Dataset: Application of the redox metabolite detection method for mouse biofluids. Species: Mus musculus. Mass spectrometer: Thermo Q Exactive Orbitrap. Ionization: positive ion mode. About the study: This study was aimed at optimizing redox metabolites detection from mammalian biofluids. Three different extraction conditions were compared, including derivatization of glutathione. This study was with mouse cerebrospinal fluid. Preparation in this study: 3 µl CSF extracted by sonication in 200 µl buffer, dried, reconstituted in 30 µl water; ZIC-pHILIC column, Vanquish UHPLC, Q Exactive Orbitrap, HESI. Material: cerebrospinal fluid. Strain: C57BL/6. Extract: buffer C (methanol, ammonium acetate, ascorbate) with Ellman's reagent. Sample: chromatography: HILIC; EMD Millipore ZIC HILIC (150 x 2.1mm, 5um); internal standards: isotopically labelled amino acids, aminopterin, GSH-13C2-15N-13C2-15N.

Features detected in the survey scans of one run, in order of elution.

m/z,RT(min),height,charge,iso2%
132.077,11.16,1.2e5,-,-
441.162,11.16,1.1e5,-,-
327.078,11.16,8.2e4,-,-
537.038,11.16,7.9e4,-,-
164.103,11.16,7.1e4,-,-
305.097,11.16,5.7e4,-,-
129.066,11.16,4.6e4,-,-
166.107,11.16,4.1e4,-,-
230.140,11.16,3.4e4,-,-
186.185,11.16,3.3e4,-,-
217.950,11.16,3.1e4,-,-
421.321,11.16,3.1e4,-,-
158.118,11.16,3.0e4,-,-
149.060,11.16,3.0e4,-,-
155.081,11.16,2.9e4,-,-
127.075,11.16,2.8e4,-,-
173.154,11.16,2.7e4,-,-
109.101,11.16,2.3e4,-,-
239.128,11.16,2.2e4,-,-
183.138,11.16,2.2e4,-,-
312.228,11.16,2.0e4,-,-
237.169,11.16,2.0e4,-,-
226.097,11.16,1.8e4,-,-
493.408,11.24,3.8e4,-,-
123.117,11.24,3.4e4,-,-
570.456,11.24,3.3e4,-,-
277.179,11.24,2.6e4,-,-
318.967,11.24,2.4e4,-,-
250.051,11.27,3.9e4,-,-
614.482,11.27,3.3e4,-,-
557.246,11.27,3.1e4,-,-
100.039,11.27,2.8e4,-,-
226.159,11.27,2.7e4,-,-
521.381,11.27,2.7e4,-,-
168.123,11.27,2.5e4,-,-
138.091,11.27,2.4e4,-,-
118.068,11.27,2.4e4,-,-
360.977,11.27,2.2e4,-,-
275.257,11.27,2.2e4,-,-
220.177,11.27,2.2e4,-,-
188.129,11.27,2.1e4,-,-
422.337,11.27,1.9e4,-,-
260.196,11.31,6.2e4,-,-
183.102,11.31,3.3e4,-,-
205.154,11.31,3.3e4,-,-
363.923,11.31,3.1e4,-,-
252.159,11.31,3.1e4,-,-
185.117,11.31,2.9e4,-,-
166.064,11.31,2.2e4,-,-
261.121,11.35,4.4e4,-,-
684.201,11.35,4.1e4,-,-
211.169,11.35,2.7e4,-,-
143.154,11.35,2.7e4,-,-
186.160,11.35,2.4e4,-,-
137.071,11.35,2.2e4,-,-
280.162,11.35,2.1e4,-,-
189.149,11.35,2.0e4,-,-
249.108,11.38,9.9e4,-,-
177.039,11.38,9.8e4,-,-
265.111,11.38,7.7e4,-,-
233.174,11.38,3.5e4,-,-
225.196,11.38,3.1e4,-,-
186.944,11.38,3.0e4,-,-
577.413,11.38,2.9e4,-,-
612.180,11.38,2.6e4,-,-
361.365,11.38,2.5e4,-,-
369.428,11.38,2.4e4,-,-
332.005,11.38,2.4e4,-,-
131.107,11.38,2.3e4,-,-
457.157,11.38,2.2e4,-,-
279.180,11.38,2.1e4,-,-
155.154,11.38,2.1e4,-,-
202.922,11.42,4.5e4,-,-
203.223,11.42,3.4e4,-,-
345.050,11.42,2.8e4,-,-
122.060,11.42,2.7e4,-,-
493.349,11.42,2.4e4,-,-
301.955,11.42,2.3e4,-,-
362.211,11.42,2.2e4,-,-
283.957,11.46,4.8e4,-,-
302.989,11.46,3.9e4,-,-
144.927,11.46,3.2e4,-,-
136.950,11.46,3.2e4,-,-
140.118,11.46,2.8e4,-,-
96.957,11.46,2.4e4,-,-
237.169,11.46,2.2e4,-,-
120.972,11.46,1.9e4,-,-
142.086,11.46,1.9e4,-,-
122.071,11.46,1.9e4,-,-
354.284,11.46,1.8e4,-,-
139.018,11.49,1.2e5,-,-
125.038,11.49,5.0e4,-,-
173.154,11.49,3.0e4,-,-
138.091,11.49,2.8e4,-,-
166.064,11.49,2.8e4,-,-
116.107,11.49,2.8e4,-,-
166.046,11.49,2.7e4,-,-
262.907,11.49,2.4e4,-,-
125.096,11.49,2.3e4,-,-
239.128,11.49,2.2e4,-,-
180.110,11.49,2.1e4,-,-
170.118,11.49,2.1e4,-,-
152.071,11.49,1.9e4,-,-
164.128,11.53,3.2e4,-,-
614.482,11.53,2.7e4,-,-
211.019,11.53,2.6e4,-,-
117.102,11.53,2.6e4,-,-
400.305,11.53,2.4e4,-,-
198.001,11.53,2.4e4,-,-
226.097,11.53,2.2e4,-,-
174.998,11.57,5.0e4,-,-
139.075,11.57,2.4e4,-,-
100.039,11.57,2.2e4,-,-
232.984,11.60,5.4e4,-,-
285.200,11.60,2.7e4,-,-
332.999,11.60,2.6e4,-,-
153.127,11.60,2.6e4,-,-
226.159,11.60,2.5e4,-,-
215.973,11.60,2.4e4,-,-
220.177,11.60,2.2e4,-,-
196.941,11.60,2.2e4,-,-
685.201,11.60,2.0e4,-,-
193.159,11.60,2.0e4,-,-
191.958,11.64,3.2e4,-,-
236.051,11.64,2.6e4,-,-
188.129,11.64,2.5e4,-,-
251.046,11.64,2.5e4,-,-
193.008,11.64,2.4e4,-,-
186.185,11.64,2.4e4,-,-
101.060,11.64,2.3e4,-,-
230.175,11.64,2.1e4,-,-
141.051,11.67,1.1e5,-,-
195.025,11.67,1.0e5,-,-
217.007,11.67,1.0e5,-,-
211.002,11.67,5.4e4,-,-
134.966,11.67,3.8e4,-,-
168.123,11.67,3.7e4,-,-
281.953,11.67,3.5e4,-,-
374.974,11.67,3.5e4,-,-
268.925,11.67,3.2e4,-,-
170.117,11.67,2.9e4,-,-
74.060,11.67,2.8e4,-,-
190.924,11.67,2.7e4,-,-
128.071,11.67,2.5e4,-,-
156.102,11.67,2.3e4,-,-
231.097,11.71,7.3e4,-,-
132.077,11.71,4.7e4,-,-
390.951,11.71,3.6e4,-,-
252.029,11.71,2.8e4,-,-
312.227,11.71,2.8e4,-,-
172.097,11.71,2.7e4,-,-
156.149,11.71,2.6e4,-,-
304.161,11.71,2.6e4,-,-
362.211,11.71,2.5e4,-,-
206.067,11.71,2.4e4,-,-
157.122,11.71,2.3e4,-,-
127.112,11.71,2.2e4,-,-
122.071,11.71,2.2e4,-,-
143.048,11.71,2.2e4,-,-
234.148,11.71,2.2e4,-,-
139.018,11.75,1.1e5,-,-
221.149,11.75,6.7e4,-,-
74.098,11.75,5.6e4,-,-
175.144,11.75,5.3e4,-,-
120.044,11.75,3.4e4,-,-
247.056,11.75,3.2e4,-,-
600.518,11.75,3.1e4,-,-
150.027,11.75,2.8e4,-,-
127.075,11.75,2.7e4,-,-
556.441,11.75,2.3e4,-,-
606.975,11.78,4.5e4,-,-
214.180,11.78,4.4e4,-,-
111.055,11.78,3.1e4,-,-
317.149,11.78,2.8e4,-,-
170.129,11.78,2.7e4,-,-
190.050,11.78,2.6e4,-,-
305.268,11.78,2.5e4,-,-
117.102,11.78,2.3e4,-,-
310.086,11.82,9.7e4,-,-
641.148,11.82,5.0e4,-,-
294.227,11.82,4.1e4,-,-
758.219,11.82,2.9e4,-,-
158.118,11.82,2.8e4,-,-
244.190,11.82,2.7e4,-,-
612.181,11.82,2.6e4,-,-
237.108,11.82,2.3e4,-,-
118.068,11.82,2.2e4,-,-
262.887,11.86,1.1e5,-,-
418.961,11.86,7.3e4,-,-
260.001,11.86,5.6e4,-,-
74.099,11.86,4.4e4,-,-
183.149,11.86,2.9e4,-,-
143.154,11.86,2.8e4,-,-
512.415,11.86,2.7e4,-,-
221.008,11.86,2.5e4,-,-
309.227,11.86,2.2e4,-,-
476.321,11.86,2.1e4,-,-
141.066,11.86,2.0e4,-,-
153.127,11.86,2.0e4,-,-
278.269,11.86,2.0e4,-,-
